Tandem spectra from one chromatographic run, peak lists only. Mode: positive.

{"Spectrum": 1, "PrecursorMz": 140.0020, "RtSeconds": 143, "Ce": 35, "mzs": [63.9634, 69.0337, 90.9480, 112.0994], "intensities": [62, 100, 59, 76]}

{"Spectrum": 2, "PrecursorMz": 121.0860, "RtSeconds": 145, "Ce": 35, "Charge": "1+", "mzs": [55.8581, 68.3151, 78.7899, 80.0498, 83.1704, 83.2346, 84.5739, 109.1813, 109.3578, 112.0706], "intensities": [45, 37, 41, 100, 40, 43, 41, 42, 41, 41]}

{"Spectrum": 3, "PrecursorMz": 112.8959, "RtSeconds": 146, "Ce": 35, "mzs": [53.0569, 57.9704, 93.1161, 107.0886, 112.8961], "intensities": [30, 25, 25, 27, 100]}

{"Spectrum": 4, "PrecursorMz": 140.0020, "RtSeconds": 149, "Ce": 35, "mzs": [50.7755, 55.5656, 59.5548, 59.5564, 63.7037, 69.0336, 72.0082, 76.6199, 83.1104, 85.5726, 96.3328, 138.2974], "intensities": [77, 76, 74, 75, 70, 100, 65, 71, 69, 74, 73, 72]}

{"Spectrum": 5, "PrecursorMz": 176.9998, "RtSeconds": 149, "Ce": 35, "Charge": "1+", "mzs": [62.0971, 65.4355, 65.7619, 71.0431, 86.5330, 125.5120, 133.2237, 136.0623, 143.5830, 146.6786, 161.4660, 162.3887, 167.1867, 173.5353], "intensities": [20, 21, 23, 19, 24, 23, 23, 100, 21, 21, 21, 19, 20, 89]}

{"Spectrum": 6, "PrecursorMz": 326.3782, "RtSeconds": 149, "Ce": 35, "mzs": [135.0307, 152.0574, 153.0414, 153.0608, 326.3796], "intensities": [4, 100, 3, 5, 2]}

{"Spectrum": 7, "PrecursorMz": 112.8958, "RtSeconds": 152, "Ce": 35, "mzs": [61.9133, 85.8831, 112.8961], "intensities": [39, 30, 100]}

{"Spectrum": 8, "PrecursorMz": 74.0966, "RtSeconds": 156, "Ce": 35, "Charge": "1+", "mzs": [50.6190, 52.5493, 58.4397, 59.7155, 60.0113, 60.7742, 60.9815, 71.1644, 74.0969], "intensities": [8, 8, 8, 8, 8, 8, 8, 8, 100]}

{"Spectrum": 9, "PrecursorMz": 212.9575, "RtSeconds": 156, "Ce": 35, "mzs": [53.8469, 57.2331, 67.2920, 68.0124, 82.3677, 86.6623, 95.3866, 101.4350, 130.2733, 132.7994, 158.6834, 170.5421, 173.5476], "intensities": [26, 31, 27, 33, 26, 28, 29, 28, 27, 28, 29, 33, 100]}

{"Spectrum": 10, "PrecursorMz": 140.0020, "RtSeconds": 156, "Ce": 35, "mzs": [50.3376, 52.6203, 65.8104, 69.0337, 78.1405, 85.2162, 102.2454, 106.3050, 109.1776, 134.1238], "intensities": [80, 85, 98, 95, 95, 92, 100, 83, 87, 93]}

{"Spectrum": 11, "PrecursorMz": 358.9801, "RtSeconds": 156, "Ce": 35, "mzs": [58.0354, 59.9905, 82.0472, 88.0221, 96.0850, 114.8935, 116.0533, 190.8921, 204.9837, 229.9742, 358.9815], "intensities": [11, 14, 11, 78, 12, 17, 100, 12, 10, 16, 63]}

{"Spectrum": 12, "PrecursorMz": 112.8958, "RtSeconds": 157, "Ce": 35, "mzs": [64.6381, 65.4561, 66.3172, 70.0653, 77.4053, 97.6409, 100.2768, 112.8962], "intensities": [43, 45, 41, 48, 44, 46, 51, 100]}

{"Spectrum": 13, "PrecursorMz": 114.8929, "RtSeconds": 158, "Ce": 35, "mzs": [55.0544, 67.0545, 69.0704, 79.0546, 96.0811, 114.8932], "intensities": [37, 25, 92, 100, 44, 23]}

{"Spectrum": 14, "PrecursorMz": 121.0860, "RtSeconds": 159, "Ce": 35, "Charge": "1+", "mzs": [52.6493, 53.7664, 56.7664, 57.1458, 57.4258, 63.0629, 72.4143, 80.0499, 100.8421], "intensities": [76, 73, 84, 71, 68, 61, 73, 100, 84]}

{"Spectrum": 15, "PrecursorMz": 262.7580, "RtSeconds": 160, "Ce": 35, "mzs": [59.0494, 64.2157, 84.5516, 106.6396, 112.8963, 114.8935, 135.7165, 147.3643, 169.4382, 173.5483, 222.6562, 244.4630, 245.4298], "intensities": [25, 7, 8, 8, 100, 50, 9, 7, 8, 14, 9, 8, 8]}

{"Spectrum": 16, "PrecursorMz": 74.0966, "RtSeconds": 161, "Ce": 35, "mzs": [50.0435, 57.4743, 61.4331, 63.8412, 66.2704, 66.6488, 67.9777, 70.6049, 74.0969], "intensities": [9, 8, 9, 8, 8, 8, 8, 10, 100]}

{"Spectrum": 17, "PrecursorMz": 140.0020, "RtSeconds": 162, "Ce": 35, "mzs": [56.7945, 65.1404, 85.0232, 108.0608], "intensities": [80, 100, 86, 94]}

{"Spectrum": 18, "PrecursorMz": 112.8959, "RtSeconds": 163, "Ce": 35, "mzs": [69.3965, 70.2624, 77.9636, 87.1763, 90.6827, 96.5590, 109.6438, 112.8960], "intensities": [38, 42, 40, 42, 38, 36, 39, 100]}

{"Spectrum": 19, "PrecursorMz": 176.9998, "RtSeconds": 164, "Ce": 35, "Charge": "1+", "mzs": [53.8785, 56.5228, 73.6221, 79.5126, 85.7456, 125.9333, 153.4024, 166.9366], "intensities": [82, 98, 100, 87, 82, 82, 76, 91]}

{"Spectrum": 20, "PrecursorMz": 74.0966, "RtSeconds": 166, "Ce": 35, "mzs": [64.7705, 74.0968], "intensities": [7, 100]}

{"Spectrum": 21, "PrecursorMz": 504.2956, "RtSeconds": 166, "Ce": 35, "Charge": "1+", "mzs": [66.0783, 86.0967, 88.8924, 90.9030, 112.8959, 123.9585, 130.1229, 153.8469, 298.0191, 331.7223, 352.0196, 447.4809, 504.2971], "intensities": [5, 17, 5, 7, 6, 6, 7, 6, 6, 6, 7, 7, 100]}

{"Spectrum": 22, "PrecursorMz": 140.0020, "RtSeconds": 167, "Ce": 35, "mzs": [55.4396, 59.4174, 67.1339, 69.0338, 77.4041, 100.6340, 104.4471, 106.3475, 111.6891], "intensities": [95, 81, 85, 100, 88, 96, 89, 84, 90]}

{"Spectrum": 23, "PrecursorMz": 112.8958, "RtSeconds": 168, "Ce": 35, "mzs": [61.0901, 63.0044, 90.9829, 100.9205, 107.1333, 112.8960], "intensities": [24, 22, 23, 20, 24, 100]}

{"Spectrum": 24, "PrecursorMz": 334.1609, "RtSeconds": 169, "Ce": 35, "mzs": [59.0608, 94.4088, 112.8963, 136.8012], "intensities": [100, 3, 39, 2]}

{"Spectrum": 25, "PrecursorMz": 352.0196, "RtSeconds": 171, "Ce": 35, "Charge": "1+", "mzs": [64.8840, 76.0152, 102.9576, 116.8759, 192.7710, 208.0789, 280.1071, 352.0211], "intensities": [9, 11, 9, 10, 9, 10, 11, 100]}

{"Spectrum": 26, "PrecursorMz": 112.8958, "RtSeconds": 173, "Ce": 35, "mzs": [51.8600, 55.4816, 60.2840, 71.3548, 79.5786, 80.8237, 104.3400, 112.8960], "intensities": [29, 29, 30, 32, 32, 31, 26, 100]}

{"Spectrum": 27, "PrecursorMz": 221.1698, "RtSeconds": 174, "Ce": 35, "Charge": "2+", "mzs": [57.0701, 58.0654, 59.5511, 62.1007, 62.1678, 64.8740, 65.8859, 68.3963, 70.4122, 72.6962, 81.0702, 91.2077, 91.4515, 93.8447, 98.9758, 120.6926, 122.9251, 140.1437, 140.9127, 145.0498, 146.3398, 171.1257, 172.3858, 173.5478, 209.2314, 318.0114, 324.3668], "intensities": [30, 100, 22, 22, 22, 25, 20, 20, 21, 24, 28, 22, 21, 21, 28, 21, 25, 39, 23, 31, 24, 69, 24, 84, 25, 21, 27]}

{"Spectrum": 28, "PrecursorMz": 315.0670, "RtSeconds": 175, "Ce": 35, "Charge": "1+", "mzs": [112.8961, 239.1396, 256.0518, 264.7847], "intensities": [100, 81, 77, 82]}

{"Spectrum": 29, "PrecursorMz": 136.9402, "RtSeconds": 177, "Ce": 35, "mzs": [59.0060, 63.9314, 65.0387, 67.0292, 85.0606, 94.0403, 110.0352, 119.0356], "intensities": [35, 40, 41, 28, 31, 50, 59, 100]}

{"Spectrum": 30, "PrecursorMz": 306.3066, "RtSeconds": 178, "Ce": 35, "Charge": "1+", "mzs": [86.0604, 86.8910, 112.8962, 119.8756, 146.0816, 219.1751, 306.3088], "intensities": [62, 36, 43, 39, 100, 73, 40]}

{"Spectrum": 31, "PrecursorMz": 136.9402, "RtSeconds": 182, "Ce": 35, "mzs": [68.9845, 74.9896, 119.0354, 123.0923], "intensities": [66, 53, 100, 58]}

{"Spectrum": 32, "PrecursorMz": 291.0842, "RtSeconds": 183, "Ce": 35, "mzs": [57.0338, 59.0607, 64.9290, 67.0074, 72.0810, 79.9356, 82.0542, 86.0967, 96.9826, 109.1452, 284.8209], "intensities": [100, 69, 56, 51, 81, 52, 49, 69, 58, 48, 53]}

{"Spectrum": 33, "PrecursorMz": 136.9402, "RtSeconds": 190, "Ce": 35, "mzs": [50.0231, 53.9733, 66.9601, 81.0702, 92.0248, 119.0356, 126.9389], "intensities": [46, 48, 55, 60, 58, 100, 52]}

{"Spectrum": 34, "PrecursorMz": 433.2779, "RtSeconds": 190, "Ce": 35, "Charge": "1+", "mzs": [114.8941, 120.0243, 171.9446, 192.0650, 210.8643, 272.8991, 370.4313, 433.2791], "intensities": [16, 16, 14, 15, 17, 17, 16, 100]}

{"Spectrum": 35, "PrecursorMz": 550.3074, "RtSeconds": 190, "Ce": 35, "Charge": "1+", "mzs": [57.9989, 58.0654, 91.0545, 102.0917, 112.8959, 129.0551, 130.9534, 133.9703, 149.9801, 149.9995, 219.7709, 235.9313, 242.9404, 284.0536, 550.3082], "intensities": [8, 22, 25, 17, 23, 17, 9, 9, 11, 9, 11, 8, 9, 9, 100]}

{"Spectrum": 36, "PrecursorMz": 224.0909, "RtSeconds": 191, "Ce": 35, "mzs": [95.0245, 112.0511, 112.8960, 113.0479, 113.0543], "intensities": [4, 100, 2, 15, 69]}

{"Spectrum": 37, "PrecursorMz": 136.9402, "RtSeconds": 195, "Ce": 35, "mzs": [60.0012, 62.9776, 67.0569, 106.0739, 110.0352, 119.0359], "intensities": [42, 46, 45, 45, 52, 100]}

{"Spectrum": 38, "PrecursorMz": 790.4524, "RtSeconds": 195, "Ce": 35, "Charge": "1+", "mzs": [50.0430, 64.9841, 112.8961, 135.0809, 182.0118, 218.7558, 466.2174, 790.4529], "intensities": [15, 14, 29, 58, 15, 15, 16, 100]}

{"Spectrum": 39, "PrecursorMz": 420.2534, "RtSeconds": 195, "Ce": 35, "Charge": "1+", "mzs": [68.0000, 69.0380, 112.8960, 149.0238, 162.9046, 173.2158, 182.8179, 263.7074, 321.3947], "intensities": [41, 44, 100, 89, 41, 43, 47, 43, 42]}

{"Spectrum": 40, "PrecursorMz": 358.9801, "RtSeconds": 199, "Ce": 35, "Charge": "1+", "mzs": [59.9905, 64.9606, 72.0810, 88.0221, 98.0325, 103.0731, 112.8963, 114.8933, 116.0534, 181.0299, 196.8116, 229.9739, 250.7226, 254.9326, 339.1589, 358.9821], "intensities": [16, 11, 14, 50, 11, 10, 14, 12, 100, 10, 12, 29, 11, 12, 11, 72]}

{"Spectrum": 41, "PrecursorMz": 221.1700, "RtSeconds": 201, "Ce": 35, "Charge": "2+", "mzs": [58.0655, 62.0605, 67.0547, 79.0545, 81.0704, 84.0812, 85.0651, 95.0860, 102.0919, 103.0950, 123.1174, 124.1205, 128.1074, 140.1439, 221.1707, 258.1711, 259.1746, 302.1974, 380.2812, 381.2846, 424.3080], "intensities": [78, 17, 5, 3, 45, 21, 3, 8, 100, 4, 61, 4, 5, 7, 61, 61, 5, 16, 13, 4, 2]}

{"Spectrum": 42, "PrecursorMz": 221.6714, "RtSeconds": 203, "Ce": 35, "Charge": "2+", "mzs": [57.0701, 58.0655, 59.0688, 62.0605, 67.0545, 81.0704, 84.0813, 85.0651, 95.0860, 95.5032, 98.9759, 102.0919, 103.0951, 116.9864, 123.1174, 124.1205, 128.1075, 134.9971, 140.0026, 140.1437, 158.0130, 221.6724, 258.1710, 259.1745, 302.1969, 309.4810, 350.4700, 380.2814], "intensities": [4, 93, 4, 19, 6, 38, 15, 3, 7, 3, 66, 100, 7, 28, 52, 5, 4, 6, 17, 7, 13, 14, 52, 8, 12, 3, 3, 9]}

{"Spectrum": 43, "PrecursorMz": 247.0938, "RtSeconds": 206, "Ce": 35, "mzs": [63.9432, 112.8963, 114.8936, 136.0624, 147.0941, 247.0947], "intensities": [5, 32, 16, 100, 5, 14]}

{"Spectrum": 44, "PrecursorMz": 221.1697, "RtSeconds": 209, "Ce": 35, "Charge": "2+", "mzs": [50.5509, 58.0654, 63.4631, 65.5011, 66.6047, 70.3020, 79.2722, 80.8260, 81.0701, 84.0810, 102.0918, 111.1509, 114.4176, 122.9242, 123.1176, 190.8977, 192.5801, 200.5418, 209.3447, 214.2023, 221.1707, 234.0070, 258.1708, 271.3461, 282.7551, 302.1973], "intensities": [8, 40, 8, 9, 8, 9, 8, 9, 37, 13, 100, 10, 8, 13, 50, 8, 8, 10, 9, 9, 27, 11, 13, 10, 10, 21]}

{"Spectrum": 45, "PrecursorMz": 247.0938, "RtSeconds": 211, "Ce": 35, "mzs": [97.0908, 112.8963, 114.8935, 136.0624, 235.8335, 247.0951], "intensities": [6, 42, 19, 100, 7, 22]}

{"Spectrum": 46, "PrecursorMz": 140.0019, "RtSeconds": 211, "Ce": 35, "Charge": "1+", "mzs": [60.8371, 64.6978, 65.3316, 66.7997, 71.5152, 73.8542, 75.9698, 89.6070, 94.0184, 130.7081], "intensities": [70, 71, 69, 71, 68, 82, 78, 74, 84, 100]}

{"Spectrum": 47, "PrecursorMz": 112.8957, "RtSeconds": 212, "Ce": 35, "mzs": [51.9459, 92.9461, 97.0580, 112.8963], "intensities": [60, 54, 53, 100]}

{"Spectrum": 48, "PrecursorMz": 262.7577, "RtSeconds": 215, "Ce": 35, "mzs": [57.9835, 59.0495, 112.8962, 114.8938, 143.8303, 146.9665, 177.1923, 242.2559, 260.2470], "intensities": [6, 16, 100, 48, 7, 7, 7, 7, 8]}

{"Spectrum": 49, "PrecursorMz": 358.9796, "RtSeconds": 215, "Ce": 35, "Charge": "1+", "mzs": [88.0221, 88.0798, 111.9028, 115.8599, 116.0534, 170.1888, 184.1253, 229.9737, 237.1201, 257.8796, 259.2371, 332.1212, 358.9818], "intensities": [51, 8, 10, 9, 100, 10, 11, 20, 13, 9, 10, 10, 61]}

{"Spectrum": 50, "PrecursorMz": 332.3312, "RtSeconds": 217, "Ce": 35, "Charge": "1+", "mzs": [64.9527, 82.9764, 84.8720, 84.9760, 116.0165, 136.8269, 159.0282, 193.7813, 204.1858, 252.7435, 276.2996, 291.0709], "intensities": [18, 19, 19, 22, 18, 17, 100, 23, 21, 21, 23, 31]}

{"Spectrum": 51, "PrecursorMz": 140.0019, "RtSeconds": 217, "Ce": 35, "mzs": [57.0674, 69.0338, 75.0275, 95.0953, 114.1384, 118.1138], "intensities": [84, 100, 100, 85, 87, 82]}

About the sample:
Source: Vibrio cholerae
Instrument: Thermo Fusion Orbitrap
Sample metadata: material: bacterial cells; method: hilic pos; strain: N16961 background; sample source: Bacterial origin; factor: mutanat
Study: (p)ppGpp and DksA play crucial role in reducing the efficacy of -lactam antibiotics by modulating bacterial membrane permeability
